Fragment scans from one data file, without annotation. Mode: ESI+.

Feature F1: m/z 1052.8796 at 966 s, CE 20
dominant	1052.880
major	274.089
minor	104.049,133.057,186.120,204.083,220.089,292.099,333.163,351.174,438.207,1047.545
trace	80.944,110.067,132.983,134.999,186.072,203.062,214.115,256.079,275.092,352.177,366.137,614.837,615.336,664.338,982.507,1022.027

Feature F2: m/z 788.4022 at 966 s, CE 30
dominant	86.097,173.092,201.087
major	70.066,84.081,129.103,183.150,481.717
minor	84.045,101.071,102.055,110.072,131.118,155.082,157.097,171.113,184.074,185.092,211.144,240.134,242.150,258.109,314.171,373.183,437.182,449.718,450.218,482.218

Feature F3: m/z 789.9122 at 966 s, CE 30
dominant	129.100
major	110.069,186.121,226.153,445.720
minor	70.062,72.078,84.078,86.094,120.078,130.103,136.073,214.116,225.096,276.169,333.165,351.176,370.243,438.208,446.222,558.295,558.796,664.341,736.634,736.885,737.135,737.386,789.912

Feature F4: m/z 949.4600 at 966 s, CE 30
dominant	101.072,215.139,928.461,949.460
major	84.045,86.097,197.129,353.182,894.777,928.127,928.795,944.124
minor	56.050,102.055,110.072,166.054,225.124,243.134,568.315,645.850,646.351,851.764,894.446,895.111,922.456,929.132,943.456,943.790

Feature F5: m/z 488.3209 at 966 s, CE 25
dominant	488.320
trace	70.065,80.948,103.039,312.118,324.954

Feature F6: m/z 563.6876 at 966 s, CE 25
dominant	563.687
major	554.682
minor	499.166,514.153,514.655,555.183,555.683
trace	72.081,86.096,89.060,120.081,121.084,133.086,177.112,233.165,234.168,261.160,302.098,413.142,450.169,462.144,490.161,499.668,505.146,535.258,545.677,546.172,547.332

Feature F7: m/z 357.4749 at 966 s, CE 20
dominant	72.081
minor	84.045,118.086,120.081,220.934,286.033,288.922,292.927,333.852,335.116,353.127
trace	55.054,73.084,86.096,90.977,129.102,163.075,169.061,181.086,287.885,293.898,298.936,310.899,310.937,316.903,334.914,334.996,342.140

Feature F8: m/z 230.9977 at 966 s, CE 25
dominant	130.065,131.073
major	166.988,203.003,205.019,208.006,226.894
minor	84.960,114.972,121.973,131.974,132.076,148.977,149.961,159.092,161.961,167.951,167.972,179.972,190.004,190.988,206.998,207.015,208.883,208.998
trace	140.987,165.963,226.017

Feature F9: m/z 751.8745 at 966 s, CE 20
dominant	261.090
major	150.058,215.139,279.101
minor	84.044,101.071,102.055,104.053,187.071,197.128,225.123,243.134,258.108,259.092,262.094,316.114,353.182,371.193,390.133,397.208,408.144,447.154,465.165,500.236,526.251,630.810,675.302,751.874

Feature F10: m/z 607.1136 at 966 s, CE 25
dominant	607.113
minor	324.664,587.287,587.789,603.711
trace	86.094,129.100,325.165,391.860,392.194,447.742,482.219,516.272,535.522,553.625,553.958,585.316,585.650,588.289,591.319,591.654,592.906,593.106,593.307,603.511,603.910,604.110,604.310

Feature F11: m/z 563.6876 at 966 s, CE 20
dominant	563.687
minor	554.682,555.183
trace	72.081,86.096,89.060,120.081,133.086,166.086,177.112,261.160,262.163,302.098,321.126,404.164,422.172,432.158,434.210,450.170,499.166,499.667,514.153,514.656,535.258,545.243,545.678,547.332,555.682

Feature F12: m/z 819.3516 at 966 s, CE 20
dominant	120.081,233.165,258.109,261.160
major	185.129,187.072,201.087,302.098,320.124,332.197,355.125,359.120,371.193,387.151,403.161,431.156,433.208,449.166,461.239,470.151,488.162
minor	86.097,284.088,298.103,314.171,376.186,421.171,562.251

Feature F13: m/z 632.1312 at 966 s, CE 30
dominant	129.100
major	70.063,110.069,120.079,186.122,226.153,445.721
minor	72.079,84.042,84.079,86.094,101.069,136.074,169.095,227.101,276.169,299.138,333.167,351.176,359.202,370.244,446.223,558.296,589.510,589.709,589.910,590.110,593.304

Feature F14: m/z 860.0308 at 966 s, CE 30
dominant	110.068,263.137
major	70.062
minor	72.078,136.073,186.121,264.140,333.165,351.175,421.699,527.739,528.241,577.273,577.775
trace	111.072,213.084,214.116,235.117,310.138,372.165,382.186,400.196,422.201,443.202,480.207,578.277,786.904,860.031

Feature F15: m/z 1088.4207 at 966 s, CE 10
dominant	1088.420
trace	1070.414

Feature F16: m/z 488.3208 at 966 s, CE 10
dominant	488.320
trace	488.149

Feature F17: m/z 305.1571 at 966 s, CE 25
dominant	305.157

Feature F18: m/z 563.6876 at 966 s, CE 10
dominant	563.687
trace	554.181,554.682

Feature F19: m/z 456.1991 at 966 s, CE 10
dominant	456.199
minor	184.072
trace	178.228,414.269,414.764,415.201,415.237,416.128,432.774,432.871,433.154,433.248,433.915,451.163

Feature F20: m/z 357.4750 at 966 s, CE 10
dominant	72.081
major	288.922
minor	118.086,220.934,286.034,292.927,293.897,310.937,315.880,316.902,333.851,334.913,334.995,335.116,342.139,353.127
trace	55.054,73.084,84.044,181.085,287.885,310.901,315.842,316.957,333.915,333.952,333.990,352.148

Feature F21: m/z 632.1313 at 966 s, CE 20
dominant	632.131
minor	129.101,186.123,589.508,589.709,589.910,590.110,628.727,628.927,629.127
trace	70.064,72.080,86.095,110.070,120.080,214.118,226.154,333.166,351.177,445.721,590.312,611.320,611.519,611.720,629.328,629.528

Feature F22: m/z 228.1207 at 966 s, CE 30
dominant	84.960,119.975,228.121
major	55.934,56.965,91.955,114.971,163.940,176.938,181.951
minor	90.948,102.970,116.997,118.967,119.950,120.981,130.065,131.073,135.008,135.945,136.953,153.956,158.928,163.003,163.965,194.949,204.933,205.018

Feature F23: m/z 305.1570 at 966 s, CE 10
dominant	305.157
trace	305.246

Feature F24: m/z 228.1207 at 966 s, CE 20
dominant	228.121
minor	114.971,119.975,163.003,163.940,163.965,181.951
trace	56.965,84.960,91.955,102.970,115.964,119.950,135.008,142.991,144.992,145.954,153.956,162.007,176.938,181.013,181.975,186.956,204.933,204.967,205.018,206.011,222.944

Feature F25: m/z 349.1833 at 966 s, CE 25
dominant	349.183

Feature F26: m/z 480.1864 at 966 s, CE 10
dominant	480.186
trace	203.069,304.154,379.102

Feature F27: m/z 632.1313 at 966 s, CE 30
dominant	129.102
major	70.065,84.080,110.071,120.081,186.124,226.155
minor	72.080,84.044,86.096,101.071,130.105,136.076,141.102,169.097,199.107,225.098,227.102,264.268,276.171,299.139,327.134,333.167,351.177,359.203,370.245,445.722,446.224

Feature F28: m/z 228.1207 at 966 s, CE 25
dominant	228.121
major	119.975,163.940
minor	55.934,56.965,84.960,91.955,102.970,114.971,119.950,135.008,163.003,163.965,176.938,181.951,204.933,205.018
trace	115.964,116.997,118.967,120.981,130.065,135.945,144.992,153.956,162.007,206.011,222.944

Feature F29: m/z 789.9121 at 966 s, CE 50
dominant	84.079,129.100
major	70.063,110.070,120.079,136.074
minor	72.079,86.095,130.104,186.122,199.106,225.097,226.154,227.101,255.144,299.138,333.166
trace	84.043,101.069,127.085,141.100,175.117,186.086,219.122,257.123,272.170,298.138,351.177

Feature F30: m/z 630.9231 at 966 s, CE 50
dominant	70.065,84.045,86.097,102.055
major	84.081,110.072,129.102,173.092
minor	56.050,101.071,112.087,115.087,129.066,131.118,155.082,183.149,187.072,195.077,197.129,201.087,215.139,225.124,240.134,241.082,242.150,267.109,273.120,373.183

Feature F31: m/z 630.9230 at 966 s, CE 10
dominant	630.923
trace	201.087

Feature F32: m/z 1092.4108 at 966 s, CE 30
dominant	72.081,240.134
major	120.081,166.086,230.077,231.061,244.093,268.129,337.150,345.104,383.156
minor	70.029,87.055,88.039,102.055,185.056,223.108,226.082,241.082,245.077,259.092,312.119,327.094,328.077,359.120,382.172,480.172,497.199

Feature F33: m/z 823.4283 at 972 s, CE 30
dominant	215.138,823.429
major	101.070,246.155,324.665,645.849,819.174,819.425,819.675
minor	86.096,110.071,175.118,225.123,353.181,389.187,568.314,587.288,630.804,631.853,646.351,687.346,687.847,710.371,713.359,713.694,751.392,751.894,815.915

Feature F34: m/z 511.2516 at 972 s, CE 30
dominant	511.251
trace	80.947,104.106,184.073,233.069,277.095,467.216

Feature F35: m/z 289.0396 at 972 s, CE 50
dominant	55.935,166.008
major	84.960,151.992,167.987,190.008,194.003,204.995,220.018
minor	56.965,90.948,91.054,93.070,119.086,125.976,128.062,129.070,129.902,139.992,147.081,147.913,149.096,153.000,165.000,165.923,175.992,202.008,218.002

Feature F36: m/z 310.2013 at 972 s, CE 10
dominant	310.201
trace	85.028,246.905,251.128,268.953,286.918,286.934,286.963,287.889,287.971

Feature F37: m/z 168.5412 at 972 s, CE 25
dominant	84.960
major	102.970
minor	56.965,85.963,86.956,103.974,114.066,120.981,126.972,140.082,143.018,144.982,146.030
trace	70.065,103.956,109.065,111.044,118.035,121.984,123.080,125.060,125.986,126.055,128.019,134.012,139.982,152.023,157.033

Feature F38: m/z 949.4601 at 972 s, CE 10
dominant	949.460,949.794

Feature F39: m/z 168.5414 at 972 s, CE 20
dominant	84.960
major	102.970,126.972
minor	56.965,85.963,86.956,103.974,114.066,120.981,125.986,126.990,128.019,143.018,143.997,144.982,145.000,146.030,152.023,157.033
trace	70.065,111.044,121.984,123.080,125.060,126.055,134.012,140.082,166.038

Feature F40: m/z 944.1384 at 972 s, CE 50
dominant	84.045,86.097,110.072
major	70.066,84.081,101.071,102.055,197.129,215.139
minor	56.050,83.061,112.087,115.087,129.066,129.103,141.066,166.053,170.118,176.119,183.150,195.077,213.087,225.124,239.114,240.135,241.082,267.109,268.141

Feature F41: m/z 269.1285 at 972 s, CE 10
dominant	269.128
trace	136.062,200.969,228.044,229.002,241.133,247.013,251.201

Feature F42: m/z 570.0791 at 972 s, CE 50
dominant	84.045,86.097
major	84.081,101.071,110.072,197.129
minor	56.050,70.065,83.061,102.055,115.087,129.066,129.102,141.066,213.087,215.139
trace	85.048,87.100,112.087,167.082,176.118,195.077,207.150,225.124,241.082,267.109,268.140,285.167

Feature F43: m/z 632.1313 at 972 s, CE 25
dominant	129.102,186.123
major	110.071,120.080,226.155,445.722,589.709,589.910,632.131
minor	70.065,72.080,84.044,84.080,86.096,101.070,136.075,169.097,214.118,225.098,227.102,333.167,351.177,446.224,589.508,590.111,611.520,611.722,628.929

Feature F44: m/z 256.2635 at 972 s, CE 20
dominant	256.263
minor	214.917,232.928
trace	57.070,84.959,88.076,89.060,102.091,133.086,186.923,204.933,239.149,250.939

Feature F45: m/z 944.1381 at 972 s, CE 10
dominant	944.138,944.472

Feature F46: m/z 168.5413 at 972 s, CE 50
dominant	56.965,84.960
major	102.970
minor	65.039,67.054,67.935,70.065,85.946,85.963,86.956,91.054,103.956,103.974,114.066,116.966,118.035,120.981,126.972,136.046,145.065
trace	55.018,79.054,81.070,94.065,95.049,106.065,141.070,147.044

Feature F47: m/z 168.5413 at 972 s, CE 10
dominant	84.960
major	102.970,125.986,126.972,126.990,143.997,145.000,146.030,157.033,166.039
minor	85.963,86.956,103.974,120.981,127.982,128.019,144.983,145.993
trace	123.080,126.055,143.017,148.028,152.023,154.019,162.007,163.011,164.040,167.013

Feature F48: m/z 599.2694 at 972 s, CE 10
dominant	599.264

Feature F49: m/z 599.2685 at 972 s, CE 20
dominant	599.264

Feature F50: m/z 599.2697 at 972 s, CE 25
dominant	599.264

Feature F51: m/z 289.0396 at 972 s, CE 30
dominant	220.018
minor	166.008,175.908,194.003,202.008,219.898,221.021,223.042,237.908,238.029,248.013
trace	84.960,90.977,151.992,157.897,167.987,174.013,175.992,190.008,192.023,195.011,204.995,205.031,218.003,230.002,249.021,266.023,267.032

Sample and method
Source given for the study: Homo sapiens
Data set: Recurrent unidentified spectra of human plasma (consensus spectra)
